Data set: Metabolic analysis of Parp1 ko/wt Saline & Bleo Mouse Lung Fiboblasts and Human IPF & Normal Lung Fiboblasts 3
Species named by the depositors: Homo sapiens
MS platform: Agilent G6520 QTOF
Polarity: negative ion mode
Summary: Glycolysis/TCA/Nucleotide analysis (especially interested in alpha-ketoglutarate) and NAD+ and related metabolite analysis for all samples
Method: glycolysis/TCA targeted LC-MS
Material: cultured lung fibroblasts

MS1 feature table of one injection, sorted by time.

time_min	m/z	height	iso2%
21.96	234.923	8.8e2	-
21.98	128.035	8.6e2	-
22.05	274.051	9.3e2	-
22.06	691.969	9.8e2	-
22.06	505.985	9.8e2	-
22.10	284.841	8.5e2	-
22.10	236.861	8.4e2	-
22.10	171.137	7.3e2	-
22.13	284.269	8.2e2	-
22.18	959.991	1.6e3	-
22.18	330.907	1.3e3	-
22.18	984.004	1.1e3	-
22.18	241.216	1.0e3	-
22.20	248.881	1.3e3	-
22.21	248.043	1.2e3	-
22.23	176.984	9.2e2	-
22.25	306.075	1.6e3	-
22.25	310.895	7.9e2	-
22.25	194.943	7.5e2	-
22.31	234.920	1.1e3	-
22.36	234.923	9.3e2	-
22.36	339.027	7.5e2	-
22.36	193.049	7.5e2	-
22.40	191.019	1.4e3	-
22.40	92.927	7.9e2	-
22.46	248.882	1.5e3	-
22.46	170.909	8.5e2	-
22.48	156.944	8.5e2	-
22.51	984.021	9.1e2	-
22.51	193.052	8.5e2	-
22.53	270.878	1.3e3	-
22.53	1005.970	7.5e2	-
22.55	487.285	9.8e2	-
22.55	143.108	9.3e2	-
22.58	188.901	8.2e2	-
22.58	284.266	7.8e2	-
22.60	168.912	1.3e3	-
22.60	755.984	8.9e2	-
22.60	171.100	7.3e2	-
22.61	312.903	7.5e2	-
22.63	306.075	1.6e3	-
22.63	241.217	1.1e3	-
22.66	155.946	1.1e3	-
22.66	1034.985	7.2e2	-
22.68	119.136	1.2e3	-
22.68	263.051	8.0e2	-
22.68	194.943	7.5e2	-
22.78	116.970	1.1e3	-
22.78	1080.009	7.5e2	-
22.80	312.908	1.0e3	-
22.80	188.903	9.1e2	-
22.80	274.052	7.9e2	-
22.81	261.057	1.6e3	-
22.81	259.919	7.2e2	-
22.83	210.922	2.9e3	-
22.86	270.933	1.7e3	-
22.91	248.972	1.7e3	-
22.93	248.884	1.1e3	-
22.93	310.898	7.5e2	-
22.95	325.019	7.9e2	-
22.96	186.972	7.8e2	-
22.98	281.247	7.2e2	-
23.01	959.986	1.6e3	-
23.05	176.981	8.1e2	-
23.10	248.884	1.2e3	-
23.11	285.100	1.2e3	-
23.11	284.267	7.6e2	-
23.11	581.956	7.1e2	-
23.15	306.076	1.6e3	-
23.16	257.925	7.5e2	-
23.18	330.913	1.6e3	-
23.20	332.909	9.2e2	-
23.20	194.903	7.8e2	-
23.23	209.934	9.8e2	-
23.23	558.062	9.8e2	-
23.25	325.017	7.6e2	-
23.26	191.019	1.6e3	-
23.26	248.883	1.2e3	-
23.28	192.902	1.5e3	-
23.35	1063.020	9.1e2	-
23.36	306.075	1.6e3	-
23.36	983.996	9.0e2	-
23.36	284.266	8.5e2	-
23.38	259.920	7.1e2	-
23.40	156.989	1.5e3	-
23.41	259.020	7.6e2	-
23.41	114.926	7.3e2	-
23.43	755.983	7.6e2	-
23.46	288.905	1.3e3	-
23.48	134.895	1.1e3	-
23.48	116.967	8.3e2	-
23.50	270.879	1.1e3	-
23.53	176.044	1.1e3	-
23.55	984.009	1.0e3	-
23.58	959.994	2.3e3	-
23.60	241.217	9.6e2	-
23.61	234.919	1.0e3	-
23.63	1034.989	7.7e2	-
23.66	332.915	9.2e2	-
23.70	1005.970	8.7e2	-
23.71	959.985	1.2e3	-
23.71	968.001	1.2e3	-
23.73	1063.012	7.8e2	-
23.78	156.988	1.3e3	-
23.80	336.897	1.5e3	-
23.80	192.903	1.0e3	-
23.80	208.071	8.4e2	-
23.81	998.016	2.3e3	-
23.81	896.015	1.9e3	-
23.81	691.974	1.5e3	-
23.81	116.969	1.1e3	-
23.81	306.854	1.0e3	-
23.83	270.931	1.2e3	-
23.88	984.013	1.0e3	-
23.90	314.910	8.0e2	-
23.91	241.216	8.8e2	-
23.93	270.878	1.1e3	-
23.93	257.925	1.1e3	-
23.93	193.050	7.2e2	-
23.95	173.957	3.0e3	-
23.95	332.911	9.0e2	-
23.95	152.937	7.8e2	-
23.98	192.956	1.2e3	-
24.00	959.985	1.4e3	-
24.00	233.924	1.0e3	-
24.00	193.053	1.0e3	-
24.00	168.914	8.4e2	-
24.00	116.966	8.1e2	-
24.00	230.916	7.3e2	-
24.00	1063.018	7.1e2	-
24.01	116.969	1.1e3	-
24.01	292.889	1.0e3	-
24.01	755.984	9.4e2	-
24.03	156.989	1.3e3	-
24.03	248.972	1.3e3	-
24.06	984.000	1.2e3	-
24.08	332.914	1.0e3	-
24.10	270.934	1.4e3	-
24.10	119.136	1.1e3	-
24.13	248.881	1.2e3	-
24.13	1063.019	8.3e2	-
24.15	191.017	1.5e3	-
24.16	249.037	2.0e3	-
24.16	270.881	1.1e3	-
24.16	259.922	7.6e2	-
24.20	288.909	1.3e3	-
24.20	176.983	9.9e2	-
24.21	248.973	1.5e3	-
24.21	285.100	1.2e3	-
24.21	194.902	8.2e2	-
24.23	330.911	1.8e3	-
24.23	156.944	9.8e2	-
24.25	209.934	1.0e3	-
24.25	314.905	7.9e2	-
24.30	330.915	1.9e3	-
24.30	248.885	1.1e3	-
24.30	152.938	9.3e2	-
24.31	305.023	8.0e2	-
24.31	1080.010	7.4e2	-
24.31	260.918	7.1e2	-
24.35	248.970	1.4e3	-
24.36	292.893	1.0e3	-
24.41	227.201	8.0e2	-
24.53	857.974	9.1e2	-
24.53	230.915	8.6e2	-
24.55	193.053	8.3e2	-
24.58	314.907	7.7e2	-
24.61	246.889	1.4e3	-
24.63	176.043	1.2e3	-
24.63	209.934	8.2e2	-
24.65	755.981	8.5e2	-
24.65	208.070	7.6e2	-
24.70	336.897	1.7e3	-
24.73	134.892	8.6e2	-
24.73	259.919	7.4e2	-
24.75	234.924	1.1e3	-
24.76	270.875	8.6e2	-
24.76	227.203	8.6e2	-
24.78	249.034	1.9e3	-
24.78	270.934	8.5e2	-
24.80	176.981	8.2e2	-
24.86	306.852	7.3e2	-
24.88	312.907	2.0e3	-
24.88	288.906	1.3e3	-
24.88	332.915	1.1e3	-
24.88	276.933	7.3e2	-
24.95	270.878	8.3e2	-
24.95	306.856	7.9e2	-
24.96	292.890	9.2e2	-
25.00	256.235	1.3e3	-
25.00	234.921	1.0e3	-
25.01	176.984	8.2e2	-
25.06	116.966	1.1e3	-
25.08	132.937	1.4e3	-
25.10	558.062	7.5e2	-
25.10	281.248	7.2e2	-
25.11	959.984	1.3e3	-
25.11	306.855	8.1e2	-
25.13	241.216	9.8e2	-
25.13	248.042	8.7e2	-
25.13	325.015	8.2e2	-
25.15	270.932	9.6e2	-
25.15	116.968	8.7e2	-
25.15	314.905	7.9e2	-
25.16	227.200	8.1e2	-
25.18	248.887	9.1e2	-
25.28	881.023	3.0e3	-
25.28	1034.987	8.0e2	-
25.28	230.915	7.6e2	-
25.28	1080.008	7.2e2	-
25.30	1031.014	1.4e3	-
25.30	984.008	1.3e3	-
25.31	128.034	8.3e2	-
25.33	755.983	7.8e2	-
25.35	281.248	7.4e2	-
25.40	156.944	1.0e3	-
25.40	270.932	9.5e2	-
25.40	292.893	8.7e2	-
25.40	270.881	7.9e2	-
25.41	248.883	8.5e2	-
25.43	174.954	2.6e3	-
25.43	284.265	8.8e2	-
25.45	248.971	1.5e3	-
25.45	194.939	9.1e2	-
25.46	270.933	1.0e3	-
25.48	288.909	1.3e3	-
25.48	325.017	9.4e2	-
25.50	325.021	7.8e2	-
25.51	246.887	1.0e3	-
25.51	332.916	9.5e2	-
25.55	209.934	1.0e3	-
25.56	306.856	8.3e2	-
25.58	193.052	9.3e2	-
25.58	314.905	7.2e2	-
25.60	194.936	1.2e3	-
25.61	116.969	9.9e2	-
25.68	1062.017	2.8e3	-
25.68	193.055	8.6e2	-
25.68	978.976	7.3e2	-
25.68	325.018	7.3e2	-
25.68	958.239	7.1e2	-
25.70	241.216	1.1e3	-
25.71	984.013	1.1e3	-
25.78	257.922	8.6e2	-
25.83	246.890	1.3e3	-
25.83	1063.021	7.4e2	-
25.85	156.990	1.0e3	-
25.86	310.899	8.1e2	-
25.88	257.925	1.0e3	-
25.90	292.889	1.1e3	-
25.90	259.921	8.1e2	-
25.91	248.040	7.6e2	-
25.93	119.135	1.1e3	-
25.95	332.914	1.0e3	-
25.95	194.903	8.0e2	-
25.95	274.049	7.7e2	-
25.98	257.921	8.9e2	-
25.98	208.069	8.7e2	-
26.01	286.910	2.8e3	-
26.01	176.983	7.8e2	-
26.05	1007.990	7.3e2	-
26.06	288.908	1.4e3	-
26.06	234.922	9.7e2	-
26.08	292.892	1.1e3	-
26.13	227.200	7.3e2	-
26.13	1063.021	7.1e2	-
26.16	325.018	9.7e2	-
26.18	959.983	1.3e3	-
26.18	248.969	1.1e3	-
26.18	306.074	9.8e2	-
26.20	314.907	1.1e3	-
26.20	248.044	8.2e2	-
26.21	191.019	1.5e3	-
26.21	156.989	7.1e2	-
26.23	193.055	8.5e2	-
26.25	292.889	9.6e2	-
26.26	192.956	9.2e2	-
26.28	256.235	1.2e3	-
26.30	119.136	1.0e3	-
26.30	116.968	9.4e2	-
26.31	209.933	1.0e3	-
26.31	281.248	8.0e2	-
26.33	270.934	8.4e2	-
26.35	263.050	7.9e2	-
26.36	176.046	1.2e3	-
26.36	208.071	7.7e2	-
26.40	1031.016	1.5e3	-
26.51	332.910	7.5e2	-
26.55	292.891	1.2e3	-
26.55	257.816	8.2e2	-
26.58	248.042	8.5e2	-
26.58	978.983	7.2e2	-
26.61	156.945	1.1e3	-
26.61	234.924	1.0e3	-
26.66	270.933	9.7e2	-
26.68	806.229	8.0e2	-
26.68	306.072	7.8e2	-
26.68	195.810	7.8e2	-
26.70	233.924	1.2e3	-
26.70	1063.020	7.2e2	-
26.71	487.280	7.2e2	-
26.73	174.955	2.6e3	-
26.73	176.043	1.3e3	-
26.73	330.912	1.1e3	-
26.75	255.821	1.3e3	-
26.75	194.904	7.1e2	-
26.76	343.072	1.2e3	-
26.78	136.936	2.8e3	-
26.78	155.946	1.5e3	-
26.78	310.899	8.6e2	-
26.78	168.914	7.9e2	-
26.83	234.923	8.9e2	-
26.83	197.807	8.7e2	-
26.83	270.880	8.2e2	-
26.83	306.076	7.3e2	-
26.85	257.818	1.2e3	-
26.85	119.135	9.9e2	-
26.85	219.844	7.6e2	-
26.86	959.982	1.2e3	-
26.86	325.013	8.8e2	-
26.86	1010.019	8.8e2	-
26.88	194.905	7.5e2	-
26.91	263.053	7.8e2	-
26.95	249.036	2.2e3	-
26.96	116.970	8.4e2	-
26.98	1080.009	7.4e2	-
27.00	155.948	1.2e3	-
27.00	227.201	1.2e3	-
27.00	208.070	1.2e3	-
27.00	525.663	8.0e2	-
27.01	197.805	8.3e2	-
27.03	246.889	1.1e3	-
27.03	661.368	7.3e2	-
27.05	281.248	1.7e3	-
27.05	982.313	9.0e2	-
27.05	513.297	7.4e2	-
27.06	501.662	9.2e2	-
27.06	152.938	7.2e2	-
27.10	265.146	1.2e3	-
27.11	271.083	9.3e2	-
27.11	309.174	8.0e2	-
27.13	255.818	9.9e2	-
27.13	174.061	8.0e2	-
27.15	433.294	9.2e2	-
27.15	470.254	8.8e2	-
27.16	171.136	1.1e3	-
27.18	487.282	1.3e3	-
27.18	959.983	1.2e3	-
27.18	1031.018	1.2e3	-
27.18	351.221	9.9e2	-
27.18	325.184	8.9e2	-
27.18	1008.002	8.8e2	-
27.18	271.158	7.3e2	-
27.23	116.968	1.2e3	-
27.25	312.171	1.8e3	-
27.25	242.222	9.3e2	-
27.25	648.465	7.9e2	-
27.26	1031.010	1.6e3	-
27.26	156.946	9.5e2	-
27.26	309.171	7.2e2	-
27.30	648.471	1.4e3	-
27.31	235.180	2.1e3	-
27.31	248.047	8.6e2	-
27.36	258.916	1.0e3	-
27.38	253.217	1.4e3	-
27.38	470.257	7.4e2	-
27.40	619.432	8.2e2	-
27.40	242.220	8.1e2	-
27.43	128.034	1.1e3	-
27.45	959.520	8.3e2	-
27.45	696.468	8.1e2	-
27.46	248.049	1.1e3	-
27.48	121.031	8.0e2	-
27.51	648.466	1.6e3	-
27.51	325.015	1.0e3	-
27.51	700.500	7.9e2	-
27.51	309.174	7.3e2	-
27.53	984.010	1.0e3	-
27.53	121.032	8.7e2	-
27.53	299.003	8.2e2	-
27.55	248.044	1.0e3	-
27.55	325.019	8.7e2	-
27.56	719.470	1.3e3	-
27.56	177.035	8.4e2	-
27.56	672.468	7.1e2	-
27.58	116.969	1.1e3	-
27.58	263.050	1.0e3	-
27.58	721.483	9.3e2	-
27.58	234.920	7.3e2	-
27.60	325.182	8.3e2	-
27.61	699.492	1.4e3	-
27.61	288.907	7.9e2	-
27.63	646.451	1.9e3	-
27.63	284.267	1.3e3	-
27.63	672.468	7.9e2	-
27.63	305.019	7.4e2	-
27.65	271.153	8.6e2	-
27.66	174.953	1.3e3	-
27.66	885.547	1.0e3	-
27.66	789.546	9.5e2	-
